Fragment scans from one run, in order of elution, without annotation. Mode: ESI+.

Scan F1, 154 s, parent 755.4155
| m/z | rel. int. |
|---|---|
| 86.0978 | 3 |
| 167.0844 | 6 |
| 184.1093 | 15 |
| 203.0650 | 6 |
| 212.1050 | 47 |
| 213.1099 | 8 |
| 229.1567 | 100 |
| 230.1599 | 9 |
| 309.1497 | 6 |
| 316.1529 | 6 |
| 325.1886 | 4 |
| 326.1771 | 3 |
| 343.2018 | 6 |
| 413.2071 | 6 |
| 440.2527 | 63 |
| 441.2541 | 11 |
| 482.2294 | 4 |
| 510.2258 | 3 |

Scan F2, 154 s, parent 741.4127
| m/z | rel. int. |
|---|---|
| 155.0839 | 21 |
| 183.1454 | 22 |
| 211.1487 | 16 |
| 230.1151 | 100 |
| 240.1794 | 24 |
| 245.1299 | 20 |
| 252.1318 | 23 |
| 268.1588 | 15 |
| 302.1576 | 17 |
| 337.2262 | 46 |
| 338.2183 | 11 |
| 365.2164 | 57 |
| 399.1950 | 13 |
| 484.2959 | 51 |
| 485.2937 | 13 |
| 512.2883 | 64 |
| 594.3250 | 24 |
| 724.3749 | 17 |

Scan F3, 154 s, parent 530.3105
| m/z | rel. int. |
|---|---|
| 84.0442 | 5 |
| 120.0835 | 13 |
| 127.0914 | 31 |
| 155.0833 | 33 |
| 173.0881 | 5 |
| 189.1421 | 5 |
| 201.1342 | 7 |
| 217.1317 | 24 |
| 229.1553 | 100 |
| 230.1570 | 18 |
| 245.1278 | 9 |
| 270.1453 | 7 |
| 284.1409 | 20 |
| 285.1445 | 6 |
| 286.1760 | 13 |
| 299.0147 | 5 |
| 302.1545 | 10 |
| 383.2268 | 26 |

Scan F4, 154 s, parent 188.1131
| m/z | rel. int. |
|---|---|
| 116.0563 | 5 |
| 119.0451 | 7 |
| 120.0416 | 8 |
| 130.0659 | 16 |
| 142.0654 | 8 |
| 143.0624 | 5 |
| 146.0619 | 5 |
| 158.0663 | 5 |
| 158.9973 | 5 |
| 159.0700 | 100 |
| 160.0746 | 19 |
| 162.0533 | 6 |
| 171.0506 | 5 |
| 172.0749 | 14 |
| 186.0967 | 9 |

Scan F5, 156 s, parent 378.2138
| m/z | rel. int. |
|---|---|
| 70.0666 | 20 |
| 86.0960 | 32 |
| 120.0816 | 16 |
| 157.0600 | 38 |
| 167.0829 | 42 |
| 175.0757 | 14 |
| 183.1439 | 12 |
| 184.1054 | 32 |
| 185.0878 | 8 |
| 195.0750 | 19 |
| 201.1246 | 22 |
| 203.0670 | 17 |
| 212.1035 | 49 |
| 229.1565 | 100 |
| 239.1415 | 13 |
| 263.1411 | 8 |
| 308.1547 | 13 |
| 309.1511 | 10 |

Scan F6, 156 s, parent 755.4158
| m/z | rel. int. |
|---|---|
| 167.0837 | 7 |
| 184.1085 | 12 |
| 195.0790 | 5 |
| 203.0655 | 5 |
| 212.1049 | 55 |
| 213.1053 | 5 |
| 229.1565 | 100 |
| 230.1609 | 12 |
| 309.1501 | 5 |
| 316.1535 | 8 |
| 326.1825 | 4 |
| 343.1977 | 7 |
| 413.2086 | 7 |
| 423.2285 | 8 |
| 440.2508 | 71 |
| 441.2546 | 11 |
| 510.2232 | 3 |
| 527.2469 | 5 |

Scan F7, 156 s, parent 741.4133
| m/z | rel. int. |
|---|---|
| 155.0825 | 19 |
| 183.1507 | 17 |
| 188.1452 | 10 |
| 217.1349 | 17 |
| 229.1543 | 11 |
| 230.1145 | 100 |
| 231.1205 | 17 |
| 240.1697 | 11 |
| 245.1269 | 16 |
| 252.1327 | 18 |
| 302.1491 | 14 |
| 337.2262 | 44 |
| 365.2160 | 29 |
| 399.2094 | 15 |
| 440.2499 | 11 |
| 484.2952 | 42 |
| 512.2877 | 69 |
| 513.2867 | 16 |

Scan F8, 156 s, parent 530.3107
| m/z | rel. int. |
|---|---|
| 70.0661 | 17 |
| 120.0857 | 6 |
| 127.0898 | 19 |
| 155.0852 | 36 |
| 183.1507 | 6 |
| 217.1344 | 25 |
| 227.1072 | 5 |
| 229.1551 | 100 |
| 230.1600 | 9 |
| 240.1808 | 6 |
| 245.1273 | 8 |
| 270.1532 | 9 |
| 284.1498 | 6 |
| 286.1782 | 23 |
| 383.2261 | 20 |
| 384.2217 | 6 |
| 399.1860 | 6 |
| 530.3034 | 6 |

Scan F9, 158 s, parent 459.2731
| m/z | rel. int. |
|---|---|
| 70.0659 | 11 |
| 98.0594 | 8 |
| 126.0575 | 3 |
| 166.0843 | 4 |
| 169.1354 | 36 |
| 170.1349 | 3 |
| 197.1290 | 13 |
| 198.1315 | 4 |
| 263.1405 | 100 |
| 264.1429 | 12 |
| 360.1937 | 59 |
| 361.1931 | 15 |
| 364.2196 | 3 |

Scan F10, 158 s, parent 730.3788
| m/z | rel. int. |
|---|---|
| 129.0989 | 4 |
| 130.0839 | 4 |
| 147.1133 | 7 |
| 167.0826 | 3 |
| 211.1451 | 3 |
| 217.1340 | 11 |
| 218.1371 | 3 |
| 226.1580 | 14 |
| 244.1662 | 100 |
| 245.1637 | 9 |
| 340.1352 | 15 |
| 341.1377 | 4 |
| 391.2320 | 3 |
| 459.2032 | 4 |
| 488.2866 | 15 |
| 489.2932 | 4 |

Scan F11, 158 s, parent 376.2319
| m/z | rel. int. |
|---|---|
| 70.0693 | 18 |
| 84.0792 | 12 |
| 116.0690 | 10 |
| 120.0801 | 26 |
| 121.0914 | 11 |
| 167.0833 | 13 |
| 170.0657 | 9 |
| 173.1299 | 10 |
| 181.1461 | 9 |
| 183.1554 | 9 |
| 210.1644 | 9 |
| 229.1565 | 100 |
| 230.1621 | 12 |
| 245.1252 | 14 |
| 263.1314 | 14 |
| 307.0775 | 10 |
| 329.1348 | 11 |
| 355.1603 | 11 |

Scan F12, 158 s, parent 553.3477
| m/z | rel. int. |
|---|---|
| 155.1089 | 9 |
| 183.1496 | 16 |
| 184.1524 | 6 |
| 195.1104 | 7 |
| 200.1395 | 12 |
| 213.0858 | 7 |
| 228.1292 | 8 |
| 229.1549 | 100 |
| 230.1665 | 9 |
| 244.1282 | 7 |
| 295.1146 | 7 |
| 309.1510 | 6 |
| 326.2082 | 100 |
| 327.2106 | 23 |
| 344.1933 | 6 |
| 360.1871 | 8 |
| 383.2509 | 6 |
| 439.1990 | 7 |

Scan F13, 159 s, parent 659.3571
| m/z | rel. int. |
|---|---|
| 141.1023 | 15 |
| 169.1000 | 23 |
| 183.1479 | 8 |
| 199.1109 | 18 |
| 217.1317 | 6 |
| 227.1042 | 25 |
| 228.1062 | 7 |
| 229.1238 | 15 |
| 245.1240 | 9 |
| 247.1251 | 14 |
| 288.1808 | 6 |
| 298.1608 | 8 |
| 316.1668 | 17 |
| 326.1927 | 7 |
| 344.1823 | 100 |
| 345.1876 | 24 |
| 374.1765 | 11 |
| 491.2492 | 9 |

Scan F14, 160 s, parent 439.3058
| m/z | rel. int. |
|---|---|
| 70.0659 | 6 |
| 86.0976 | 6 |
| 116.0731 | 11 |
| 183.1515 | 85 |
| 184.1539 | 6 |
| 211.1464 | 100 |
| 212.1494 | 7 |
| 229.1570 | 21 |
| 324.2297 | 5 |
| 326.2081 | 10 |

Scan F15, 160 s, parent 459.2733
| m/z | rel. int. |
|---|---|
| 70.0670 | 13 |
| 72.0815 | 6 |
| 120.0764 | 4 |
| 126.0530 | 4 |
| 166.0862 | 6 |
| 169.1346 | 40 |
| 195.1129 | 8 |
| 197.1300 | 22 |
| 263.1409 | 100 |
| 264.1492 | 15 |
| 265.1442 | 5 |
| 342.1833 | 3 |
| 360.1926 | 71 |
| 361.1929 | 12 |
| 362.1909 | 5 |
| 364.2228 | 5 |

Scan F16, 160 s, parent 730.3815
| m/z | rel. int. |
|---|---|
| 70.0650 | 3 |
| 129.1052 | 4 |
| 147.1143 | 9 |
| 217.1367 | 18 |
| 218.1429 | 3 |
| 226.1551 | 18 |
| 244.1676 | 100 |
| 245.1629 | 6 |
| 340.1359 | 14 |
| 391.2341 | 5 |
| 459.2111 | 5 |
| 488.2875 | 10 |

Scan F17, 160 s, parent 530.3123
| m/z | rel. int. |
|---|---|
| 70.0690 | 5 |
| 120.0827 | 9 |
| 127.0890 | 21 |
| 155.0823 | 35 |
| 183.1489 | 7 |
| 217.1316 | 12 |
| 229.1554 | 100 |
| 230.1584 | 12 |
| 231.1687 | 3 |
| 240.1778 | 3 |
| 245.1277 | 16 |
| 284.1424 | 4 |
| 286.1793 | 16 |
| 383.2312 | 17 |
| 384.2331 | 4 |
| 393.2153 | 3 |

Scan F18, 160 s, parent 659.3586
| m/z | rel. int. |
|---|---|
| 70.0659 | 4 |
| 120.0831 | 5 |
| 141.1061 | 14 |
| 169.0985 | 20 |
| 199.1075 | 19 |
| 217.1381 | 5 |
| 218.1387 | 5 |
| 227.1088 | 21 |
| 229.1223 | 12 |
| 245.1240 | 5 |
| 247.1295 | 6 |
| 298.1565 | 11 |
| 316.1672 | 13 |
| 326.1767 | 7 |
| 344.1821 | 100 |
| 345.1879 | 17 |
| 413.2105 | 6 |
| 491.2456 | 11 |

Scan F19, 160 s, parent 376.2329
| m/z | rel. int. |
|---|---|
| 70.0668 | 14 |
| 120.0826 | 50 |
| 123.1126 | 7 |
| 165.0902 | 9 |
| 168.0847 | 6 |
| 177.0685 | 6 |
| 182.0822 | 9 |
| 183.1478 | 13 |
| 185.1570 | 6 |
| 200.1086 | 7 |
| 211.1473 | 6 |
| 217.1356 | 7 |
| 223.1570 | 6 |
| 229.1600 | 100 |
| 230.1659 | 10 |
| 240.1409 | 8 |
| 265.1387 | 6 |
| 309.1620 | 7 |

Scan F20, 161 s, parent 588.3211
| m/z | rel. int. |
|---|---|
| 183.1468 | 21 |
| 199.1111 | 23 |
| 200.1138 | 14 |
| 211.1416 | 14 |
| 213.0885 | 11 |
| 217.1303 | 38 |
| 227.1016 | 64 |
| 229.1251 | 47 |
| 230.1155 | 15 |
| 244.1638 | 12 |
| 245.1318 | 18 |
| 247.1241 | 14 |
| 263.1615 | 14 |
| 286.1656 | 8 |
| 344.1869 | 100 |
| 345.1861 | 15 |
| 440.2566 | 19 |
| 491.2551 | 10 |

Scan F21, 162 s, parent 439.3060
| m/z | rel. int. |
|---|---|
| 70.0659 | 8 |
| 86.0972 | 12 |
| 98.0609 | 5 |
| 116.0720 | 10 |
| 183.1508 | 82 |
| 184.1530 | 8 |
| 211.1454 | 100 |
| 212.1482 | 9 |
| 229.1569 | 25 |
| 324.2281 | 7 |
| 326.2086 | 13 |

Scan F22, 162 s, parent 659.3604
| m/z | rel. int. |
|---|---|
| 120.0819 | 8 |
| 141.1044 | 10 |
| 169.0983 | 19 |
| 199.1106 | 16 |
| 217.1355 | 6 |
| 227.1038 | 28 |
| 229.1227 | 13 |
| 245.1275 | 8 |
| 247.1314 | 5 |
| 298.1573 | 6 |
| 316.1685 | 9 |
| 326.1744 | 4 |
| 344.1842 | 100 |
| 345.1858 | 18 |
| 374.1692 | 4 |
| 491.2532 | 11 |
| 542.2624 | 4 |
| 588.3013 | 4 |

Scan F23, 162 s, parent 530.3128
| m/z | rel. int. |
|---|---|
| 70.0688 | 5 |
| 120.0812 | 7 |
| 127.0898 | 10 |
| 155.0819 | 26 |
| 183.1500 | 5 |
| 217.1339 | 16 |
| 229.1561 | 100 |
| 230.1609 | 12 |
| 245.1297 | 9 |
| 286.1789 | 20 |
| 302.1499 | 3 |
| 383.2317 | 16 |
| 384.2294 | 4 |

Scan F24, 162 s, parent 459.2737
| m/z | rel. int. |
|---|---|
| 70.0650 | 14 |
| 98.0633 | 11 |
| 166.0849 | 6 |
| 169.1362 | 30 |
| 170.1401 | 10 |
| 187.0889 | 6 |
| 195.1140 | 6 |
| 197.1307 | 19 |
| 224.0910 | 4 |
| 263.1403 | 100 |
| 264.1410 | 11 |
| 286.2037 | 5 |
| 342.1873 | 5 |
| 360.1924 | 67 |
| 361.2024 | 11 |
| 362.2024 | 7 |
| 364.2204 | 7 |
| 404.1929 | 4 |

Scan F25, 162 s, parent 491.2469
| m/z | rel. int. |
|---|---|
| 70.0639 | 11 |
| 104.0549 | 59 |
| 120.0818 | 48 |
| 181.0945 | 15 |
| 201.1084 | 50 |
| 217.1392 | 100 |
| 218.1422 | 13 |
| 229.1029 | 46 |
| 245.1333 | 64 |
| 261.1324 | 9 |
| 263.1424 | 46 |
| 300.1726 | 8 |
| 307.1193 | 8 |
| 351.1592 | 8 |
| 358.1592 | 10 |
| 360.1918 | 21 |
| 376.1715 | 72 |
| 377.1716 | 26 |

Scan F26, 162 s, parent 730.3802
| m/z | rel. int. |
|---|---|
| 101.1113 | 12 |
| 201.1068 | 11 |
| 212.0999 | 11 |
| 217.1302 | 42 |
| 226.1567 | 17 |
| 229.1235 | 11 |
| 230.1168 | 11 |
| 244.1638 | 100 |
| 245.1735 | 27 |
| 277.1326 | 12 |
| 286.1714 | 11 |
| 326.2130 | 12 |
| 339.2107 | 13 |
| 340.1284 | 13 |
| 341.1455 | 18 |
| 367.1393 | 11 |
| 562.6624 | 11 |
| 652.3705 | 11 |

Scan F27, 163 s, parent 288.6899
| m/z | rel. int. |
|---|---|
| 70.0683 | 11 |
| 83.0545 | 11 |
| 93.0434 | 8 |
| 95.0610 | 8 |
| 110.0726 | 100 |
| 112.0774 | 11 |
| 116.0716 | 15 |
| 120.0833 | 12 |
| 147.0539 | 14 |
| 155.0753 | 10 |
| 178.1340 | 40 |
| 198.0901 | 9 |
| 202.1113 | 9 |
| 223.1588 | 54 |
| 233.1207 | 9 |
| 251.1526 | 20 |
| 252.1548 | 24 |
| 274.1695 | 10 |

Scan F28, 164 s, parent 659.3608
| m/z | rel. int. |
|---|---|
| 70.0661 | 4 |
| 120.0831 | 5 |
| 141.1038 | 16 |
| 169.0977 | 22 |
| 199.1085 | 15 |
| 217.1336 | 6 |
| 227.1044 | 30 |
| 229.1203 | 11 |
| 245.1254 | 6 |
| 247.1306 | 4 |
| 298.1537 | 4 |
| 316.1655 | 8 |
| 326.1740 | 4 |
| 344.1831 | 100 |
| 345.1851 | 12 |
| 491.2495 | 7 |

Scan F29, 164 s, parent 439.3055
| m/z | rel. int. |
|---|---|
| 70.0644 | 5 |
| 86.0979 | 7 |
| 116.0720 | 8 |
| 183.1502 | 72 |
| 184.1553 | 10 |
| 195.1155 | 3 |
| 211.1448 | 100 |
| 212.1469 | 11 |
| 226.1563 | 4 |
| 229.1563 | 30 |
| 324.2209 | 3 |
| 326.2055 | 26 |
| 327.2159 | 4 |

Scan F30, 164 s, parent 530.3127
| m/z | rel. int. |
|---|---|
| 70.0647 | 5 |
| 120.0829 | 15 |
| 127.0866 | 9 |
| 128.0912 | 3 |
| 155.0822 | 30 |
| 183.1472 | 5 |
| 217.1326 | 17 |
| 229.1546 | 100 |
| 230.1570 | 13 |
| 245.1260 | 7 |
| 284.1432 | 6 |
| 286.1745 | 17 |
| 302.1448 | 6 |
| 337.2216 | 6 |
| 383.2242 | 11 |
| 393.2114 | 5 |

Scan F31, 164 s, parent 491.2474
| m/z | rel. int. |
|---|---|
| 70.0670 | 15 |
| 104.0543 | 51 |
| 116.0717 | 30 |
| 120.0821 | 40 |
| 181.0952 | 40 |
| 185.1049 | 8 |
| 201.1062 | 53 |
| 217.1336 | 100 |
| 218.1355 | 9 |
| 229.1045 | 40 |
| 235.1396 | 8 |
| 245.1322 | 46 |
| 246.1239 | 10 |
| 263.1406 | 67 |
| 328.1655 | 18 |
| 358.1584 | 17 |
| 360.1942 | 30 |
| 376.1683 | 100 |

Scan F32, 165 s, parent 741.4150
| m/z | rel. int. |
|---|---|
| 155.0820 | 22 |
| 183.1524 | 28 |
| 211.1486 | 10 |
| 213.0911 | 9 |
| 217.1376 | 12 |
| 230.1142 | 81 |
| 240.1722 | 14 |
| 245.1327 | 20 |
| 252.1324 | 15 |
| 337.2230 | 32 |
| 338.2238 | 19 |
| 365.2209 | 28 |
| 399.1889 | 16 |
| 440.2516 | 9 |
| 484.2928 | 36 |
| 512.2871 | 100 |
| 513.2915 | 20 |
| 594.3340 | 11 |

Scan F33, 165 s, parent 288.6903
| m/z | rel. int. |
|---|---|
| 69.8793 | 9 |
| 70.0659 | 13 |
| 83.0651 | 9 |
| 84.0791 | 9 |
| 86.0993 | 11 |
| 95.0646 | 9 |
| 110.0728 | 100 |
| 116.0733 | 41 |
| 117.0781 | 9 |
| 123.0560 | 12 |
| 134.0822 | 9 |
| 143.0927 | 11 |
| 166.0580 | 10 |
| 178.1378 | 66 |
| 202.1101 | 12 |
| 223.1539 | 59 |
| 238.0809 | 9 |
| 251.1491 | 17 |

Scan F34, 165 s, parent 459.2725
| m/z | rel. int. |
|---|---|
| 120.0834 | 9 |
| 147.1081 | 11 |
| 153.0658 | 8 |
| 169.1358 | 10 |
| 183.1503 | 14 |
| 226.1129 | 14 |
| 227.0779 | 10 |
| 229.1508 | 13 |
| 230.1329 | 10 |
| 263.1378 | 100 |
| 271.1174 | 9 |
| 279.1311 | 9 |
| 310.1490 | 12 |
| 324.2360 | 13 |
| 325.1318 | 11 |
| 360.1943 | 18 |
| 364.2044 | 11 |
| 437.1708 | 10 |

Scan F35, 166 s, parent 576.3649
| m/z | rel. int. |
|---|---|
| 102.0878 | 11 |
| 110.0692 | 14 |
| 178.1331 | 21 |
| 183.1488 | 65 |
| 184.1522 | 18 |
| 211.1468 | 72 |
| 223.1554 | 100 |
| 224.1635 | 18 |
| 229.1546 | 47 |
| 233.1186 | 13 |
| 245.1249 | 14 |
| 251.1527 | 68 |
| 252.1197 | 10 |
| 324.2325 | 12 |
| 326.2082 | 20 |
| 360.1720 | 15 |
| 461.2898 | 21 |
| 475.1440 | 10 |

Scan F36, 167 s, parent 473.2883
| m/z | rel. int. |
|---|---|
| 120.0833 | 10 |
| 132.1041 | 9 |
| 197.0508 | 9 |
| 212.0906 | 9 |
| 213.1259 | 10 |
| 217.1351 | 54 |
| 218.1295 | 10 |
| 229.1575 | 100 |
| 230.1561 | 24 |
| 236.1571 | 7 |
| 245.1344 | 16 |
| 256.1129 | 8 |
| 328.2077 | 9 |
| 331.1705 | 7 |
| 342.1755 | 8 |
| 360.1803 | 10 |
| 361.1914 | 10 |
| 374.2571 | 9 |

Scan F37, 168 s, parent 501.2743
| m/z | rel. int. |
|---|---|
| 70.0686 | 25 |
| 133.0656 | 37 |
| 136.0760 | 46 |
| 155.0788 | 31 |
| 183.1488 | 22 |
| 184.0778 | 28 |
| 204.1372 | 18 |
| 213.0908 | 44 |
| 217.1302 | 40 |
| 229.0994 | 21 |
| 230.1155 | 100 |
| 233.1263 | 21 |
| 240.1690 | 27 |
| 245.1316 | 35 |
| 261.1182 | 24 |
| 337.2231 | 50 |
| 365.2105 | 21 |
| 476.2517 | 16 |

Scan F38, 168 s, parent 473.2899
| m/z | rel. int. |
|---|---|
| 70.0339 | 5 |
| 120.0822 | 12 |
| 169.1110 | 4 |
| 176.0776 | 4 |
| 200.1318 | 4 |
| 209.0931 | 4 |
| 217.1384 | 31 |
| 218.1359 | 8 |
| 229.1555 | 100 |
| 230.1630 | 7 |
| 231.1590 | 7 |
| 247.0561 | 5 |
| 263.1369 | 5 |
| 264.1416 | 4 |
| 289.1660 | 4 |
| 294.6874 | 4 |
| 362.2134 | 4 |
| 376.2251 | 9 |

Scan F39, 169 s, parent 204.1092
| m/z | rel. int. |
|---|---|
| 92.0562 | 4 |
| 130.0691 | 31 |
| 131.0659 | 5 |
| 132.0895 | 4 |
| 146.0663 | 3 |
| 159.0679 | 100 |
| 160.0758 | 31 |
| 161.0531 | 5 |
| 162.0658 | 3 |
| 172.0747 | 19 |
| 176.0776 | 4 |
| 184.0744 | 5 |
| 185.0789 | 5 |
| 186.0818 | 6 |
| 202.1239 | 57 |
| 202.2292 | 3 |
| 204.1068 | 5 |

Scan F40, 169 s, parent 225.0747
| m/z | rel. int. |
|---|---|
| 102.0363 | 7 |
| 128.0480 | 5 |
| 129.0597 | 6 |
| 152.0526 | 22 |
| 171.0533 | 8 |
| 179.0609 | 100 |
| 180.0680 | 27 |
| 182.0966 | 10 |
| 184.9749 | 10 |
| 190.0282 | 9 |
| 197.0772 | 16 |
| 197.8928 | 6 |
| 198.0632 | 8 |
| 207.0555 | 43 |
| 208.0535 | 8 |

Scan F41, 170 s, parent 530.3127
| m/z | rel. int. |
|---|---|
| 70.0666 | 6 |
| 120.0821 | 4 |
| 127.0879 | 16 |
| 155.0833 | 30 |
| 217.1357 | 3 |
| 229.1582 | 100 |
| 230.1598 | 8 |
| 245.1287 | 3 |
| 284.1429 | 5 |
| 286.1788 | 4 |
| 302.1528 | 4 |
| 383.2305 | 6 |

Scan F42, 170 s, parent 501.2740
| m/z | rel. int. |
|---|---|
| 70.0661 | 15 |
| 120.0849 | 11 |
| 136.0761 | 20 |
| 155.0822 | 30 |
| 183.1512 | 23 |
| 184.0766 | 11 |
| 213.0884 | 28 |
| 217.1344 | 11 |
| 229.0987 | 16 |
| 230.1167 | 100 |
| 231.1188 | 14 |
| 233.1291 | 18 |
| 245.1301 | 13 |
| 252.1385 | 17 |
| 261.1216 | 18 |
| 301.1935 | 13 |
| 337.2221 | 26 |
| 338.2234 | 9 |

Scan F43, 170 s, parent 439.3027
| m/z | rel. int. |
|---|---|
| 70.0667 | 12 |
| 86.0984 | 9 |
| 116.0710 | 11 |
| 136.0867 | 8 |
| 157.0664 | 7 |
| 183.1515 | 25 |
| 184.1546 | 7 |
| 211.1423 | 31 |
| 226.1651 | 18 |
| 227.1553 | 12 |
| 229.1566 | 100 |
| 230.1551 | 16 |
| 245.1285 | 7 |
| 258.2397 | 7 |
| 326.2068 | 72 |
| 327.2169 | 7 |
| 373.2329 | 7 |
| 389.2260 | 13 |

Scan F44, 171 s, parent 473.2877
| m/z | rel. int. |
|---|---|
| 84.0793 | 7 |
| 117.1335 | 9 |
| 154.1642 | 7 |
| 156.1172 | 8 |
| 170.0576 | 7 |
| 181.0949 | 8 |
| 183.1507 | 7 |
| 201.1163 | 7 |
| 215.1418 | 12 |
| 217.1405 | 37 |
| 229.1552 | 100 |
| 245.1337 | 24 |
| 247.0553 | 6 |
| 248.0481 | 8 |
| 264.1469 | 7 |
| 310.1048 | 8 |
| 358.1982 | 9 |
| 383.2015 | 10 |

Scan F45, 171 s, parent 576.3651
| m/z | rel. int. |
|---|---|
| 70.0661 | 10 |
| 110.0735 | 24 |
| 116.0736 | 12 |
| 127.0908 | 14 |
| 138.0647 | 10 |
| 155.0836 | 11 |
| 169.1362 | 13 |
| 178.1367 | 27 |
| 183.1512 | 55 |
| 211.1449 | 100 |
| 223.1563 | 84 |
| 224.1502 | 12 |
| 229.1566 | 26 |
| 230.1818 | 12 |
| 251.1500 | 80 |
| 252.1552 | 15 |
| 324.2252 | 14 |
| 326.2115 | 62 |

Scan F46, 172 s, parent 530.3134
| m/z | rel. int. |
|---|---|
| 70.0659 | 4 |
| 120.0826 | 4 |
| 127.0894 | 19 |
| 155.0830 | 32 |
| 229.1585 | 100 |
| 230.1609 | 8 |
| 284.1413 | 6 |
| 302.1522 | 4 |

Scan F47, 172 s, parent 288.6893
| m/z | rel. int. |
|---|---|
| 70.0684 | 30 |
| 95.0620 | 9 |
| 110.0716 | 100 |
| 111.0730 | 23 |
| 116.0714 | 18 |
| 138.0676 | 12 |
| 151.1089 | 9 |
| 153.1056 | 8 |
| 178.1354 | 70 |
| 179.1396 | 33 |
| 182.2117 | 9 |
| 199.1056 | 9 |
| 211.1454 | 8 |
| 223.1578 | 82 |
| 224.1575 | 22 |
| 251.1439 | 24 |
| 252.1546 | 9 |
| 274.2070 | 9 |

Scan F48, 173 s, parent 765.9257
| m/z | rel. int. |
|---|---|
| 70.0661 | 4 |
| 155.0813 | 18 |
| 183.1530 | 3 |
| 229.1550 | 100 |
| 230.1509 | 12 |
| 233.1313 | 3 |
| 245.1292 | 8 |
| 252.1370 | 5 |
| 261.1302 | 4 |
| 275.1619 | 4 |
| 284.1435 | 9 |
| 302.1524 | 9 |
| 337.2189 | 11 |
| 365.2184 | 12 |
| 366.2108 | 4 |
| 376.2216 | 9 |
| 530.2943 | 15 |
| 594.3254 | 12 |

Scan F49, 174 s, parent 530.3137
| m/z | rel. int. |
|---|---|
| 70.0659 | 3 |
| 120.0821 | 4 |
| 127.0897 | 18 |
| 155.0821 | 26 |
| 229.1565 | 100 |
| 230.1589 | 7 |
| 274.1573 | 4 |
| 284.1402 | 5 |
| 302.1519 | 4 |

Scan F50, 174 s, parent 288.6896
| m/z | rel. int. |
|---|---|
| 86.0948 | 15 |
| 95.0597 | 16 |
| 110.0724 | 78 |
| 111.0729 | 29 |
| 116.0734 | 10 |
| 117.0713 | 12 |
| 122.0682 | 8 |
| 136.0378 | 8 |
| 147.0618 | 8 |
| 175.0642 | 7 |
| 178.1375 | 74 |
| 183.1460 | 8 |
| 206.1244 | 12 |
| 223.1553 | 100 |
| 224.1641 | 24 |
| 251.1503 | 45 |
| 252.1504 | 10 |
| 270.1882 | 11 |

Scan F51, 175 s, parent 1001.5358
| m/z | rel. int. |
|---|---|
| 120.0835 | 12 |
| 155.0834 | 11 |
| 183.1504 | 21 |
| 217.1306 | 19 |
| 229.1528 | 16 |
| 230.1161 | 37 |
| 233.1317 | 43 |
| 252.1333 | 17 |
| 261.1263 | 39 |
| 301.1919 | 19 |
| 302.1469 | 19 |
| 337.2238 | 100 |
| 365.2179 | 45 |
| 390.1712 | 13 |
| 462.2769 | 16 |
| 562.2510 | 12 |
| 594.3331 | 63 |
| 772.4003 | 17 |

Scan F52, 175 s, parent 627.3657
| m/z | rel. int. |
|---|---|
| 127.0864 | 22 |
| 155.0839 | 33 |
| 183.1480 | 29 |
| 217.1349 | 18 |
| 229.1597 | 74 |
| 230.1577 | 13 |
| 252.1345 | 21 |
| 255.1348 | 12 |
| 285.0298 | 11 |
| 286.1785 | 45 |
| 337.2197 | 34 |
| 383.2288 | 100 |
| 384.2365 | 36 |
| 483.2511 | 11 |
| 484.3050 | 15 |
| 485.2990 | 15 |
| 513.2880 | 13 |
| 530.2917 | 13 |

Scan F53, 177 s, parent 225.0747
| m/z | rel. int. |
|---|---|
| 120.9510 | 4 |
| 128.0479 | 4 |
| 130.0681 | 4 |
| 134.0600 | 4 |
| 152.0488 | 15 |
| 153.0534 | 4 |
| 161.0207 | 5 |
| 170.0619 | 10 |
| 171.0644 | 4 |
| 178.0314 | 5 |
| 179.0611 | 100 |
| 180.0643 | 15 |
| 182.0821 | 8 |
| 197.0722 | 13 |
| 198.0990 | 4 |
| 207.0557 | 23 |
| 208.0541 | 15 |
| 209.0688 | 5 |

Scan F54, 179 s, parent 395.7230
| m/z | rel. int. |
|---|---|
| 70.0684 | 12 |
| 120.0833 | 20 |
| 136.0743 | 29 |
| 137.0741 | 16 |
| 155.0854 | 42 |
| 179.0161 | 13 |
| 199.1051 | 14 |
| 217.1359 | 100 |
| 218.1368 | 35 |
| 229.1544 | 35 |
| 233.1292 | 15 |
| 245.1304 | 56 |
| 261.1235 | 35 |
| 269.1518 | 14 |
| 273.1783 | 13 |
| 286.1776 | 15 |
| 290.1500 | 18 |
| 371.2053 | 17 |

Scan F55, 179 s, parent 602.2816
| m/z | rel. int. |
|---|---|
| 116.0705 | 20 |
| 152.0659 | 8 |
| 167.0780 | 13 |
| 182.0908 | 8 |
| 215.0867 | 17 |
| 217.1331 | 100 |
| 218.1392 | 19 |
| 243.0817 | 10 |
| 245.1304 | 55 |
| 246.1338 | 25 |
| 262.1460 | 8 |
| 263.1367 | 23 |
| 270.1212 | 8 |
| 277.1694 | 8 |
| 320.0716 | 9 |
| 340.1325 | 52 |
| 342.1401 | 9 |
| 360.1950 | 13 |

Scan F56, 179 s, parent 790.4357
| m/z | rel. int. |
|---|---|
| 127.0919 | 7 |
| 136.0712 | 9 |
| 155.0800 | 14 |
| 217.1310 | 8 |
| 229.1553 | 50 |
| 230.1631 | 10 |
| 233.1278 | 14 |
| 245.1311 | 6 |
| 261.1283 | 16 |
| 262.1263 | 10 |
| 286.1769 | 21 |
| 383.2274 | 100 |
| 384.2293 | 19 |
| 390.1735 | 10 |
| 408.1968 | 9 |
| 530.2946 | 11 |
| 531.2998 | 6 |
| 562.2619 | 6 |

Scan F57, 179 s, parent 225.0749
| m/z | rel. int. |
|---|---|
| 102.0363 | 3 |
| 121.0491 | 3 |
| 146.0585 | 4 |
| 152.0502 | 23 |
| 153.0498 | 9 |
| 170.0586 | 5 |
| 171.0561 | 4 |
| 179.0611 | 100 |
| 180.0681 | 9 |
| 181.0645 | 5 |
| 196.0857 | 6 |
| 197.0754 | 9 |
| 198.0811 | 3 |
| 207.0566 | 40 |
| 208.0600 | 11 |
| 213.1222 | 4 |

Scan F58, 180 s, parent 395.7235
| m/z | rel. int. |
|---|---|
| 70.0682 | 44 |
| 120.0833 | 43 |
| 127.0832 | 17 |
| 136.0754 | 81 |
| 147.0464 | 24 |
| 155.0828 | 39 |
| 173.0880 | 15 |
| 183.1476 | 20 |
| 217.1341 | 100 |
| 229.1536 | 28 |
| 233.1284 | 28 |
| 245.1253 | 51 |
| 257.1343 | 16 |
| 261.1269 | 70 |
| 286.1717 | 19 |
| 302.1455 | 19 |
| 303.1510 | 17 |
| 318.1477 | 16 |

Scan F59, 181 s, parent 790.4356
| m/z | rel. int. |
|---|---|
| 120.0821 | 6 |
| 136.0751 | 8 |
| 155.0826 | 15 |
| 217.1347 | 6 |
| 229.1560 | 48 |
| 233.1299 | 19 |
| 245.1315 | 7 |
| 261.1237 | 21 |
| 286.1749 | 22 |
| 337.2222 | 5 |
| 383.2304 | 100 |
| 384.2350 | 18 |
| 408.1915 | 10 |
| 505.2466 | 10 |
| 530.2974 | 12 |
| 531.3036 | 6 |
| 562.2696 | 6 |
| 627.3566 | 5 |

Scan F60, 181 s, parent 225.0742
| m/z | rel. int. |
|---|---|
| 128.0553 | 3 |
| 130.0392 | 5 |
| 132.0310 | 3 |
| 152.0525 | 8 |
| 153.0446 | 11 |
| 166.0335 | 4 |
| 170.0627 | 6 |
| 179.0599 | 100 |
| 180.0618 | 13 |
| 181.0679 | 7 |
| 196.0948 | 4 |
| 197.0665 | 8 |
| 207.0573 | 35 |
| 209.0110 | 3 |

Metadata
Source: Pseudomonas aeruginosa
Instrument: microTOF LC
Run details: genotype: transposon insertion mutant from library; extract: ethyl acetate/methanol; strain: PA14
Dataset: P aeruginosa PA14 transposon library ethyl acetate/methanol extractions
